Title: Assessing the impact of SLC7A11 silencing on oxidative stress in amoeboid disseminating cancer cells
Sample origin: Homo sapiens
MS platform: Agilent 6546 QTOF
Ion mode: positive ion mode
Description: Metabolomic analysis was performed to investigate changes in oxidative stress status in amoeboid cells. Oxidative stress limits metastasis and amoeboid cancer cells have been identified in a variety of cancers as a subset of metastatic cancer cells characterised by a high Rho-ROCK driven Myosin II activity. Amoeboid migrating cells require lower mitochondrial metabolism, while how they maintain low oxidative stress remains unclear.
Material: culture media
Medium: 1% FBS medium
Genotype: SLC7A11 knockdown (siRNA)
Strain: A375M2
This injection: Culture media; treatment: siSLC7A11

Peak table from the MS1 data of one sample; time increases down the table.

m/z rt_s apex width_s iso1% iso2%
416.113 557 1.3e4 9 26 -
345.074 557 1.2e4 6 - -
279.132 557 8.8e3 6 - -
505.059 557 8.1e3 6 53 -
543.016 557 7.1e3 6 - -
106.064 557 6.9e3 6 - -
100.027 557 6.9e3 12 - -
696.995 557 6.7e3 5 - -
311.155 558 1.3e4 5 - -
243.168 558 1.1e4 6 - -
105.044 558 9.6e3 7 - -
891.443 558 7.8e3 7 79 -
120.989 558 6.6e3 13 - -
121.064 558 6.5e3 6 - -
289.174 559 1.0e4 5 - -
234.077 559 8.8e3 8 - -
139.025 559 7.0e3 13 - -
891.700 559 7.0e3 6 - -
380.085 559 6.7e3 13 - -
891.454 559 6.4e3 8 108 -
408.167 560 3.4e4 7 32 -
637.851 560 6.5e3 7 - -
779.940 561 2.1e4 5 78 -
330.063 561 1.2e4 9 - -
520.295 561 9.2e3 5 120 -
390.130 561 6.9e3 9 - -
371.223 561 5.4e3 4 - -
457.262 562 1.1e4 11 35 -
196.915 562 7.6e3 13 - -
660.340 562 7.6e3 6 - -
144.080 563 1.2e4 6 - -
660.348 563 7.9e3 5 - -
740.388 563 7.0e3 5 - -
740.592 563 6.2e3 5 - -
298.052 563 6.2e3 10 - -
924.985 563 5.6e3 4 97 -
316.209 564 3.1e4 5 14 -
660.145 564 8.9e3 7 - -
740.188 564 7.9e3 6 - -
102.090 564 7.3e3 7 - -
497.189 564 6.0e3 7 - -
435.139 564 5.6e3 7 - -
297.049 564 5.5e3 12 - -
114.090 565 2.6e4 10 - -
330.083 565 1.0e4 8 - -
501.314 565 7.9e3 5 54 -
136.930 565 7.4e3 7 - -
627.056 565 6.2e3 4 - -
643.192 566 2.3e4 12 32 16
256.113 566 2.2e4 5 - -
438.144 566 7.2e3 29 - -
620.209 566 5.6e3 9 - -
347.128 566 5.4e3 10 - -
243.086 567 2.6e4 5 - -
690.227 567 9.2e3 11 45 -
187.095 568 3.3e4 6 11 -
686.353 568 1.0e4 5 - -
686.552 568 9.3e3 5 - -
591.051 568 8.6e3 4 - -
198.065 568 6.4e3 4 - -
501.174 569 1.4e4 6 - -
407.185 569 1.4e4 7 - -
857.687 569 1.2e4 5 54 -
722.795 569 7.8e3 4 - -
722.509 569 7.8e3 5 - -
857.435 569 7.3e3 9 126 -
632.446 569 6.6e3 5 - -
725.647 569 6.3e3 4 - -
319.043 569 5.6e3 7 - -
144.101 569 5.6e3 12 - -
506.291 570 3.4e4 5 33 -
311.155 570 2.9e4 5 - -
351.090 570 1.5e4 5 - -
369.110 570 1.5e4 4 - -
523.153 570 1.4e4 5 - -
345.080 570 1.3e4 5 - -
454.126 570 1.2e4 5 - -
484.309 570 1.1e4 7 29 -
722.652 570 1.1e4 5 - -
521.035 570 1.0e4 6 - -
842.758 570 8.8e3 7 116 -
675.412 570 7.9e3 4 - -
842.594 570 7.8e3 4 140 -
781.117 570 7.4e3 10 - -
722.365 570 7.3e3 5 - -
820.626 570 7.1e3 5 - -
632.322 570 7.1e3 4 - -
1011.308 570 6.8e3 4 - -
863.432 570 6.7e3 5 - -
621.114 570 5.9e3 9 - -
1011.510 570 5.7e3 5 - -
732.905 570 5.5e3 4 - -
635.227 571 3.6e4 4 37 -
251.100 571 3.4e4 6 18 -
119.048 571 2.4e4 6 - -
130.158 571 1.9e4 5 - -
120.043 571 1.9e4 6 - -
759.121 571 1.5e4 26 - -
322.134 571 1.3e4 4 - -
147.043 571 1.3e4 6 - -
